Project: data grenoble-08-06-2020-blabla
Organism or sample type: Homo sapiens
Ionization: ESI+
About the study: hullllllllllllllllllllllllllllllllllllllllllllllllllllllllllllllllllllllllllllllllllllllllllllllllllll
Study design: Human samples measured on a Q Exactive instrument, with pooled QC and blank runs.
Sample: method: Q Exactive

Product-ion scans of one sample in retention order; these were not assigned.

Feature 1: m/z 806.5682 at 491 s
60.0815 | 87 / 71.0736 | 50 / 86.0969 | 429 / 98.9845 | 30
104.1073 | 30 / 124.9999 | 244 / 146.9818 | 24 / 184.0732 | 1000
806.5669 | 633

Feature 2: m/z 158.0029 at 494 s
55.9352 | 44 / 78.9976 | 113 / 97.0080 | 439 / 106.9922 | 240
112.1124 | 34 / 120.0237 | 48 / 125.0026 | 1000 / 128.9507 | 21
130.0079 | 58 / 146.9612 | 27 / 148.0183 | 149 / 158.0033 | 24

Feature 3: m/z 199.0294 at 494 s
55.9352 | 69 / 74.0971 | 198 / 78.9976 | 75 / 88.9688 | 22
97.0080 | 218 / 100.0762 | 48 / 106.9922 | 376 / 125.0026 | 1000
128.9509 | 102 / 130.0078 | 61 / 135.9454 | 37 / 146.9612 | 105
148.0184 | 96 / 153.9558 | 30 / 158.0027 | 462 / 158.9613 | 45
169.9770 | 24 / 176.0132 | 390 / 176.9718 | 28 / 199.0291 | 29

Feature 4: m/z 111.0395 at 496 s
56.9655 | 21 / 57.9355 | 25 / 68.0501 | 21 / 68.9945 | 21
72.9379 | 27 / 77.9992 | 42 / 78.9994 | 59 / 83.0610 | 35
87.0046 | 665 / 88.0047 | 1000 / 89.0025 | 26 / 90.0090 | 22
96.0097 | 130 / 96.9469 | 49 / 97.0100 | 788 / 98.0072 | 22
99.0135 | 190 / 100.0111 | 38 / 106.0150 | 53

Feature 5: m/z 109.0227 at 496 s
67.0549 | 37 / 70.9425 | 22 / 71.9410 | 22 / 74.9983 | 53
77.0016 | 109 / 81.0704 | 20 / 86.0069 | 1000 / 87.0045 | 349
89.0087 | 21 / 95.0121 | 135 / 96.0098 | 55 / 98.0139 | 99
109.0228 | 39

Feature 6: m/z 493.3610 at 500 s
241.1335 | 46 / 250.1774 | 1000 / 266.1723 | 674 / 475.1712 | 115
493.3603 | 561

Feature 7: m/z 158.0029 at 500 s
55.9352 | 34 / 78.9976 | 113 / 97.0080 | 438 / 106.9922 | 243
112.0760 | 24 / 112.1122 | 50 / 120.0237 | 43 / 125.0026 | 1000
130.0079 | 49 / 146.9614 | 20 / 148.0183 | 151 / 158.0033 | 21

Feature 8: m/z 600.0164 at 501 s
67.0713 | 35 / 71.0133 | 26 / 73.0291 | 41 / 85.0290 | 113
113.0235 | 46 / 117.0573 | 96 / 131.0336 | 36 / 141.0180 | 31
152.0258 | 63 / 153.0338 | 60 / 154.0230 | 25 / 158.9762 | 331
160.9731 | 370 / 188.0027 | 1000 / 189.9996 | 902 / 246.0080 | 278
248.0052 | 249 / 405.9738 | 25 / 422.0397 | 312 / 423.9839 | 511
424.0378 | 311 / 600.0168 | 285

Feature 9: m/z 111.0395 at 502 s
72.9379 | 36 / 77.9994 | 63 / 78.9993 | 61 / 87.0046 | 653
88.0047 | 1000 / 89.0026 | 35 / 96.0100 | 76 / 97.0099 | 817
99.0139 | 183 / 100.0119 | 40 / 106.0150 | 63

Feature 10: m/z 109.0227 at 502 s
67.0548 | 36 / 70.9424 | 21 / 74.9982 | 40 / 77.0016 | 95
77.9993 | 22 / 86.0069 | 1000 / 87.0045 | 261 / 95.0120 | 142
96.0097 | 23 / 98.0138 | 90 / 109.0226 | 49

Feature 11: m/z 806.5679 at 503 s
60.0815 | 89 / 71.0736 | 45 / 86.0969 | 437 / 98.9845 | 38
104.1074 | 23 / 124.9998 | 267 / 146.9813 | 31 / 184.0732 | 1000
806.5670 | 723

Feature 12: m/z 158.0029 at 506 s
55.9352 | 32 / 78.9976 | 106 / 97.0080 | 409 / 106.9922 | 237
112.1123 | 31 / 120.0237 | 47 / 125.0026 | 1000 / 128.9507 | 23
130.0078 | 45 / 146.9612 | 22 / 148.0184 | 151 / 158.0027 | 23
